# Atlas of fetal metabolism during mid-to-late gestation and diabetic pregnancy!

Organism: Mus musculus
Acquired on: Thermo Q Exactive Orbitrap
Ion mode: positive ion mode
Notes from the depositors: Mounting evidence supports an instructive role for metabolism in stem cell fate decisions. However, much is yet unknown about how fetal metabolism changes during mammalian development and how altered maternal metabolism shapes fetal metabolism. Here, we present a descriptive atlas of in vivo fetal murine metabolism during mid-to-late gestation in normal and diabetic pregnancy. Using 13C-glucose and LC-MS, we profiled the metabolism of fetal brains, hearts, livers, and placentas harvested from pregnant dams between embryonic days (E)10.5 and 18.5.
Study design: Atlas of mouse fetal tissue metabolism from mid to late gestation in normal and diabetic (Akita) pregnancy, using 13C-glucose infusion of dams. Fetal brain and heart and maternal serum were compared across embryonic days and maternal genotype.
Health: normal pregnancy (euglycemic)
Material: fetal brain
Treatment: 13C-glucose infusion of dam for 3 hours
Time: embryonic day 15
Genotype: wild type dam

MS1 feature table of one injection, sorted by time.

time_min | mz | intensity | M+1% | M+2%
19.83 | 422.775 | 7.5e3 | - | -
19.83 | 328.873 | 6.8e3 | - | -
19.83 | 212.911 | 5.8e3 | - | -
19.83 | 282.880 | 5.6e3 | - | -
19.83 | 147.168 | 5.1e3 | - | -
19.83 | 492.765 | 4.4e3 | - | -
19.88 | 212.126 | 3.5e4 | - | -
19.88 | 218.891 | 2.7e4 | 14 | 35
19.88 | 211.957 | 1.4e4 | - | -
19.88 | 196.878 | 9.9e3 | - | -
19.88 | 372.862 | 9.2e3 | - | -
19.88 | 212.940 | 8.2e3 | - | -
19.88 | 200.935 | 7.5e3 | - | -
19.88 | 244.925 | 5.3e3 | - | -
19.88 | 260.881 | 4.7e3 | - | -
19.88 | 113.060 | 3.9e3 | - | -
19.94 | 266.865 | 2.4e4 | - | -
19.94 | 234.869 | 2.0e4 | - | -
19.94 | 258.884 | 1.6e4 | - | -
19.94 | 394.845 | 1.3e4 | - | -
19.94 | 328.865 | 1.1e4 | - | -
19.94 | 290.917 | 1.1e4 | - | -
19.94 | 234.922 | 1.0e4 | - | -
19.94 | 222.917 | 9.5e3 | - | -
19.94 | 235.956 | 8.7e3 | - | -
19.94 | 278.911 | 6.2e3 | - | -
19.94 | 266.906 | 5.4e3 | - | -
19.94 | 306.858 | 5.1e3 | - | -
19.94 | 406.800 | 5.0e3 | - | -
19.94 | 462.144 | 3.8e3 | - | -
20.00 | 144.927 | 2.2e5 | - | -
20.00 | 184.920 | 4.9e4 | - | -
20.00 | 212.131 | 3.4e4 | - | -
20.00 | 142.026 | 3.2e4 | - | -
20.00 | 178.903 | 2.2e4 | - | -
20.00 | 289.933 | 2.1e4 | - | -
20.00 | 272.032 | 1.7e4 | - | -
20.00 | 356.889 | 1.3e4 | - | -
20.00 | 312.899 | 1.2e4 | - | -
20.00 | 300.841 | 1.1e4 | - | -
20.00 | 454.812 | 9.5e3 | - | -
20.00 | 228.006 | 7.6e3 | - | -
20.00 | 350.847 | 5.5e3 | - | -
20.00 | 322.901 | 5.4e3 | - | -
20.00 | 220.177 | 4.5e3 | - | -
20.00 | 118.082 | 3.8e3 | - | -
20.06 | 209.068 | 7.3e4 | 10 | 8
20.06 | 202.917 | 2.7e4 | - | -
20.06 | 136.946 | 2.0e4 | - | -
20.06 | 219.929 | 1.1e4 | - | -
20.06 | 250.891 | 1.1e4 | - | -
20.06 | 434.866 | 1.1e4 | - | -
20.06 | 378.872 | 9.8e3 | - | -
20.06 | 180.904 | 9.6e3 | - | -
20.06 | 367.910 | 9.1e3 | - | -
20.06 | 228.910 | 6.3e3 | - | -
20.06 | 218.042 | 5.8e3 | - | -
20.06 | 313.933 | 5.7e3 | - | -
20.06 | 283.282 | 4.8e3 | - | -
20.06 | 152.923 | 4.7e3 | - | -
20.06 | 138.944 | 4.2e3 | - | -
20.12 | 218.895 | 2.6e4 | - | -
20.12 | 242.910 | 1.2e4 | - | -
20.12 | 390.876 | 1.1e4 | - | -
20.12 | 158.922 | 9.4e3 | - | -
20.12 | 204.915 | 6.7e3 | - | -
20.12 | 312.891 | 6.5e3 | - | -
20.12 | 308.881 | 6.0e3 | - | -
20.12 | 394.873 | 4.1e3 | - | -
20.12 | 334.873 | 3.9e3 | - | -
20.18 | 212.174 | 4.8e4 | - | -
20.18 | 438.838 | 9.2e3 | - | -
20.18 | 284.866 | 8.1e3 | - | -
20.18 | 277.198 | 4.2e3 | - | -
20.18 | 226.107 | 3.7e3 | - | -
20.23 | 188.091 | 4.7e3 | - | -
20.30 | 118.100 | 5.5e3 | - | -
20.30 | 161.050 | 4.7e3 | - | -
20.30 | 253.147 | 4.1e3 | - | -
20.35 | 212.127 | 5.1e4 | 8 | -
20.41 | 296.917 | 5.5e3 | - | -
20.47 | 206.943 | 7.3e3 | - | -
20.47 | 151.086 | 4.2e3 | - | -
20.47 | 189.148 | 3.9e3 | - | -
20.53 | 218.948 | 1.8e4 | - | -
20.53 | 212.117 | 1.0e4 | - | -
20.53 | 186.045 | 4.9e3 | - | -
20.53 | 121.973 | 4.1e3 | - | -
20.53 | 216.123 | 4.1e3 | - | -
20.53 | 175.107 | 3.5e3 | - | -
20.59 | 140.971 | 2.3e4 | - | -
20.59 | 212.075 | 1.1e4 | - | -
20.59 | 422.863 | 9.4e3 | - | -
20.59 | 200.164 | 4.8e3 | - | -
20.59 | 206.102 | 4.7e3 | - | -
20.59 | 91.054 | 3.3e3 | - | -
20.65 | 212.174 | 6.2e4 | - | -
20.65 | 212.010 | 4.4e4 | - | -
20.65 | 340.915 | 1.7e4 | - | -
20.65 | 316.990 | 5.4e3 | - | -
20.71 | 142.948 | 2.1e4 | - | -
20.71 | 223.954 | 5.5e3 | - | -
20.71 | 104.043 | 4.3e3 | - | -
20.71 | 462.144 | 4.2e3 | - | -
20.71 | 251.993 | 3.9e3 | - | -
20.71 | 174.149 | 3.8e3 | - | -
20.71 | 154.086 | 3.5e3 | - | -
20.77 | 362.897 | 9.1e3 | - | -
20.77 | 184.961 | 7.2e3 | - | -
20.77 | 220.925 | 5.3e3 | - | -
20.77 | 204.159 | 3.4e3 | - | -
20.82 | 171.172 | 6.3e3 | - | -
20.82 | 321.912 | 6.0e3 | - | -
20.82 | 104.099 | 4.6e3 | - | -
20.82 | 274.935 | 4.6e3 | - | -
20.89 | 164.930 | 1.3e4 | - | -
20.89 | 262.937 | 8.0e3 | - | -
20.94 | 212.135 | 1.3e4 | - | -
20.94 | 454.868 | 3.9e3 | - | -
20.94 | 353.933 | 3.6e3 | - | -
21.00 | 359.921 | 9.0e3 | - | -
21.00 | 212.121 | 8.9e3 | - | -
21.00 | 212.068 | 7.6e3 | - | -
21.00 | 240.047 | 7.2e3 | - | -
21.06 | 168.946 | 4.2e4 | - | -
21.06 | 374.902 | 2.6e4 | - | -
21.06 | 296.925 | 2.5e4 | - | -
21.06 | 142.005 | 2.1e4 | - | -
21.06 | 228.950 | 8.8e3 | - | -
21.06 | 144.043 | 6.8e3 | - | -
21.06 | 275.977 | 6.4e3 | - | -
21.06 | 212.047 | 5.9e3 | - | -
21.06 | 280.983 | 5.8e3 | - | -
21.06 | 223.979 | 5.5e3 | - | -
21.06 | 250.932 | 5.0e3 | - | -
21.06 | 445.163 | 4.7e3 | - | -
21.06 | 298.921 | 4.6e3 | - | -
21.06 | 334.960 | 4.3e3 | - | -
21.06 | 253.147 | 4.2e3 | - | -
21.12 | 212.178 | 6.1e4 | 7 | -
21.12 | 212.060 | 5.4e4 | - | -
21.12 | 300.922 | 1.2e4 | - | -
21.12 | 102.013 | 8.3e3 | - | -
21.12 | 155.990 | 6.6e3 | - | -
21.12 | 164.091 | 6.5e3 | - | -
21.12 | 471.882 | 4.2e3 | - | -
21.12 | 179.010 | 4.0e3 | - | -
21.12 | 172.169 | 3.9e3 | - | -
21.12 | 80.025 | 3.7e3 | - | -
21.12 | 118.091 | 3.6e3 | - | -
21.12 | 432.886 | 3.5e3 | - | -
21.12 | 271.226 | 3.4e3 | - | -
21.18 | 219.982 | 3.2e4 | - | -
21.18 | 215.973 | 1.2e4 | - | -
21.18 | 202.068 | 9.8e3 | - | -
21.18 | 538.838 | 7.2e3 | - | -
21.18 | 384.904 | 6.9e3 | - | -
21.18 | 171.088 | 5.4e3 | - | -
21.18 | 419.891 | 5.2e3 | - | -
21.18 | 199.014 | 4.8e3 | - | -
21.18 | 232.117 | 4.2e3 | - | -
21.18 | 524.855 | 3.9e3 | - | -
21.18 | 445.053 | 3.8e3 | - | -
21.23 | 212.063 | 4.4e4 | - | -
21.23 | 274.943 | 1.8e4 | - | -
21.23 | 222.946 | 7.5e3 | - | -
21.23 | 306.927 | 5.7e3 | - | -
21.23 | 360.901 | 5.3e3 | - | -
21.23 | 187.107 | 4.4e3 | - | -
21.29 | 212.075 | 1.3e4 | - | -
21.29 | 218.984 | 5.7e3 | - | -
21.29 | 352.936 | 5.4e3 | - | -
21.29 | 300.201 | 3.9e3 | - | -
21.29 | 240.918 | 3.5e3 | - | -
21.36 | 195.982 | 3.4e4 | - | -
21.36 | 406.886 | 7.9e3 | - | -
21.36 | 415.914 | 4.1e3 | - | -
21.41 | 212.117 | 9.3e3 | - | -
21.41 | 437.897 | 8.1e3 | - | -
21.41 | 312.999 | 4.4e3 | - | -
21.41 | 267.976 | 3.7e3 | - | -
21.47 | 145.018 | 2.3e4 | - | -
21.47 | 212.138 | 1.4e4 | - | -
21.47 | 278.927 | 5.5e3 | - | -
21.47 | 143.070 | 4.5e3 | - | -
21.53 | 212.129 | 5.8e4 | - | -
21.53 | 277.957 | 1.3e4 | - | -
21.53 | 164.024 | 6.4e3 | - | -
21.53 | 188.941 | 6.3e3 | - | -
21.53 | 180.964 | 5.9e3 | - | -
21.53 | 118.006 | 5.5e3 | - | -
21.53 | 177.054 | 5.2e3 | - | -
21.53 | 104.082 | 4.1e3 | - | -
21.53 | 304.986 | 3.8e3 | - | -
21.58 | 119.040 | 1.4e5 | - | -
21.58 | 198.001 | 3.4e4 | - | -
21.58 | 251.977 | 2.3e4 | - | -
21.58 | 199.996 | 1.7e4 | - | -
21.58 | 216.047 | 1.4e4 | - | -
21.58 | 437.923 | 6.5e3 | - | -
21.58 | 116.002 | 5.7e3 | - | -
21.58 | 104.099 | 5.2e3 | - | -
21.58 | 179.010 | 4.1e3 | - | -
21.64 | 197.016 | 8.4e4 | - | -
21.64 | 212.059 | 5.5e4 | - | -
21.64 | 418.892 | 2.2e4 | - | -
21.64 | 120.024 | 1.7e4 | - | -
21.64 | 403.936 | 9.3e3 | - | -
21.64 | 159.007 | 7.3e3 | - | -
21.64 | 260.942 | 4.8e3 | - | -
21.64 | 121.973 | 4.5e3 | - | -
21.64 | 169.086 | 4.1e3 | - | -
21.70 | 247.982 | 1.3e4 | - | -
21.70 | 294.024 | 8.5e3 | - | -
21.70 | 198.961 | 6.3e3 | - | -
21.70 | 239.148 | 4.1e3 | - | -
21.70 | 284.987 | 4.0e3 | - | -
21.70 | 189.148 | 3.8e3 | - | -
21.70 | 312.899 | 3.8e3 | - | -
21.76 | 167.046 | 9.9e3 | - | -
21.76 | 203.993 | 6.2e3 | - | -
21.76 | 151.086 | 4.0e3 | - | -
21.76 | 175.107 | 3.8e3 | - | -
21.82 | 121.019 | 3.0e4 | - | -
21.82 | 297.959 | 3.0e4 | - | -
21.82 | 274.993 | 2.7e4 | - | -
21.82 | 269.004 | 2.0e4 | - | -
21.82 | 162.045 | 1.5e4 | - | -
21.82 | 178.968 | 1.3e4 | - | -
21.82 | 337.939 | 7.7e3 | - | -
21.82 | 174.013 | 7.4e3 | - | -
21.82 | 203.006 | 6.8e3 | - | -
21.82 | 347.980 | 6.7e3 | - | -
21.82 | 180.086 | 5.6e3 | - | -
21.82 | 312.999 | 4.6e3 | - | -
21.82 | 335.906 | 4.6e3 | - | -
21.82 | 161.998 | 4.5e3 | - | -
21.82 | 198.016 | 4.4e3 | - | -
21.87 | 351.936 | 3.8e4 | - | -
21.87 | 180.002 | 7.8e3 | - | -
21.87 | 142.052 | 5.3e3 | - | -
21.87 | 263.960 | 4.8e3 | - | -
21.87 | 270.180 | 4.5e3 | - | -
21.87 | 232.118 | 4.3e3 | - | -
21.87 | 275.956 | 4.2e3 | - | -
21.87 | 462.881 | 3.6e3 | - | -
21.87 | 184.056 | 3.5e3 | - | -
21.93 | 273.959 | 6.1e4 | - | -
21.93 | 183.098 | 6.5e3 | - | -
21.93 | 223.050 | 5.7e3 | - | -
21.93 | 217.006 | 5.6e3 | - | -
21.93 | 458.884 | 4.8e3 | - | -
21.93 | 119.085 | 3.6e3 | - | -
21.99 | 281.970 | 5.2e3 | - | -
21.99 | 239.013 | 3.9e3 | - | -
22.05 | 274.958 | 7.5e3 | - | -
22.05 | 282.924 | 5.7e3 | - | -
22.05 | 259.962 | 4.9e3 | - | -
22.05 | 298.921 | 4.1e3 | - | -
22.11 | 173.017 | 3.0e4 | - | -
22.11 | 163.029 | 2.3e4 | - | -
22.11 | 138.070 | 6.9e3 | - | -
22.11 | 191.027 | 5.2e3 | - | -
22.11 | 271.089 | 4.3e3 | - | -
22.11 | 342.201 | 3.8e3 | - | -
22.11 | 279.092 | 3.6e3 | - | -
22.16 | 157.028 | 1.2e4 | - | -
22.16 | 156.002 | 1.2e4 | - | -
22.16 | 188.024 | 6.2e3 | - | -
22.16 | 445.054 | 3.7e3 | - | -
22.16 | 355.945 | 3.7e3 | - | -
22.16 | 296.917 | 3.6e3 | - | -
22.16 | 91.054 | 3.5e3 | - | -
22.22 | 250.993 | 4.0e4 | - | -
22.22 | 139.029 | 1.4e4 | - | -
22.22 | 258.928 | 4.5e3 | - | -
22.22 | 169.047 | 3.9e3 | - | -
22.28 | 168.043 | 1.3e4 | - | -
22.28 | 199.980 | 1.1e4 | - | -
22.28 | 257.967 | 6.5e3 | - | -
22.28 | 174.076 | 4.1e3 | - | -
22.33 | 174.001 | 2.7e4 | - | -
22.33 | 233.967 | 1.8e4 | - | -
22.33 | 260.997 | 7.4e3 | - | -
22.33 | 182.028 | 7.0e3 | - | -
22.33 | 325.959 | 6.8e3 | - | -
22.33 | 219.971 | 5.8e3 | - | -
22.33 | 165.070 | 5.6e3 | - | -
22.33 | 100.025 | 5.2e3 | - | -
22.33 | 299.955 | 4.9e3 | - | -
22.33 | 206.138 | 4.0e3 | - | -
22.33 | 294.055 | 3.6e3 | - | -
22.39 | 196.966 | 1.2e4 | - | -
22.39 | 143.048 | 8.1e3 | - | -
22.39 | 143.030 | 7.4e3 | - | -
22.39 | 245.019 | 6.9e3 | - | -
22.39 | 419.914 | 6.7e3 | - | -
22.39 | 217.949 | 6.2e3 | - | -
22.39 | 171.053 | 4.9e3 | - | -
22.39 | 213.016 | 4.8e3 | - | -
22.39 | 251.993 | 4.7e3 | - | -
22.39 | 260.942 | 4.6e3 | - | -
22.39 | 189.122 | 4.3e3 | - | -
22.39 | 112.051 | 4.3e3 | - | -
22.39 | 421.320 | 4.3e3 | - | -
22.39 | 186.036 | 4.2e3 | - | -
22.39 | 205.118 | 4.0e3 | - | -
22.39 | 314.048 | 3.9e3 | - | -
22.39 | 262.124 | 3.4e3 | - | -
22.45 | 212.059 | 5.7e4 | - | -
22.45 | 140.997 | 1.7e4 | - | -
22.45 | 95.040 | 1.4e4 | - | -
22.45 | 196.117 | 6.2e3 | - | -
22.45 | 96.024 | 4.6e3 | - | -
22.45 | 101.071 | 3.9e3 | - | -
22.50 | 166.046 | 8.3e4 | - | -
22.50 | 182.023 | 6.3e4 | - | -
22.50 | 212.127 | 5.4e4 | - | -
22.50 | 135.066 | 4.2e4 | - | -
22.50 | 180.044 | 2.8e4 | - | -
22.50 | 195.977 | 1.6e4 | - | -
22.50 | 282.972 | 1.2e4 | - | -
22.50 | 197.009 | 1.1e4 | - | -
22.50 | 125.019 | 5.6e3 | - | -
22.50 | 134.045 | 3.7e3 | - | -
22.57 | 139.018 | 1.3e5 | 6 | -
22.57 | 164.066 | 1.2e5 | 11 | 15
22.57 | 97.992 | 3.8e4 | - | -
22.57 | 124.041 | 9.9e3 | - | -
22.57 | 375.924 | 6.2e3 | - | -
22.57 | 124.004 | 5.6e3 | - | -
22.57 | 118.100 | 4.8e3 | - | -
22.57 | 175.107 | 3.4e3 | - | -
22.62 | 141.051 | 4.8e4 | - | -
22.62 | 122.006 | 4.3e4 | - | -
22.62 | 186.944 | 4.3e4 | - | -
22.62 | 137.984 | 4.0e4 | - | -
22.62 | 203.955 | 2.8e4 | - | -
22.62 | 136.950 | 2.0e4 | - | -
22.62 | 291.068 | 1.7e4 | - | -
22.62 | 163.032 | 1.4e4 | - | -
22.62 | 239.963 | 1.2e4 | - | -
22.62 | 125.038 | 1.1e4 | - | -
22.62 | 200.932 | 7.7e3 | - | -
22.62 | 223.986 | 6.5e3 | - | -
22.62 | 240.997 | 4.9e3 | - | -
22.62 | 116.107 | 4.2e3 | - | -
22.68 | 202.921 | 4.3e4 | - | -
22.68 | 120.972 | 4.3e4 | - | -
22.68 | 162.929 | 3.6e4 | - | -
22.68 | 274.056 | 2.3e4 | - | -
22.68 | 275.090 | 1.9e4 | - | -
22.68 | 290.034 | 1.6e4 | - | -
22.68 | 198.097 | 1.4e4 | - | -
22.68 | 96.958 | 1.4e4 | - | -
22.68 | 268.893 | 1.2e4 | - | -
22.68 | 261.945 | 7.6e3 | - | -
22.68 | 340.028 | 6.3e3 | - | -
22.68 | 292.907 | 6.0e3 | - | -
22.74 | 128.953 | 9.0e4 | - | -
22.74 | 212.175 | 6.3e4 | - | -
22.74 | 212.103 | 4.8e4 | - | -
22.74 | 102.055 | 2.4e4 | - | -
22.74 | 212.033 | 1.4e4 | - | -
22.74 | 126.052 | 1.4e4 | - | -
22.74 | 234.917 | 9.6e3 | - | -
22.74 | 106.972 | 6.4e3 | - | -
22.79 | 212.012 | 6.9e4 | - | -
22.79 | 214.098 | 6.7e4 | - | -
22.79 | 256.058 | 3.8e4 | - | -
22.79 | 212.081 | 2.4e4 | - | -
22.79 | 330.216 | 2.3e4 | - | -
22.79 | 212.053 | 2.1e4 | - | -
22.79 | 212.075 | 1.7e4 | - | -
22.79 | 107.070 | 1.6e4 | - | -
22.79 | 212.111 | 1.4e4 | - | -
22.79 | 380.336 | 1.1e4 | - | -
22.79 | 388.210 | 1.1e4 | - | -
22.79 | 424.362 | 1.0e4 | - | -
22.79 | 296.050 | 1.0e4 | - | -
22.79 | 166.975 | 9.2e3 | - | -
22.85 | 290.268 | 1.6e5 | 16 | -
22.85 | 432.237 | 1.1e5 | 24 | -
22.85 | 212.086 | 6.7e4 | - | -
22.85 | 212.105 | 6.5e4 | - | -
22.85 | 212.061 | 6.4e4 | - | -
22.85 | 213.094 | 4.3e4 | - | -
22.85 | 346.981 | 4.1e4 | - | -
22.85 | 332.278 | 3.7e4 | - | -
22.85 | 353.265 | 2.8e4 | - | -
22.85 | 375.936 | 2.6e4 | - | -
22.85 | 378.899 | 2.4e4 | - | -
22.85 | 284.196 | 1.9e4 | - | -
22.85 | 438.377 | 1.8e4 | - | -
22.85 | 452.880 | 1.8e4 | - | -
22.85 | 316.283 | 1.7e4 | - | -
22.85 | 394.351 | 1.7e4 | - | -
22.85 | 350.325 | 1.7e4 | - | -
22.85 | 313.982 | 1.6e4 | - | -
22.85 | 545.997 | 1.6e4 | - | -
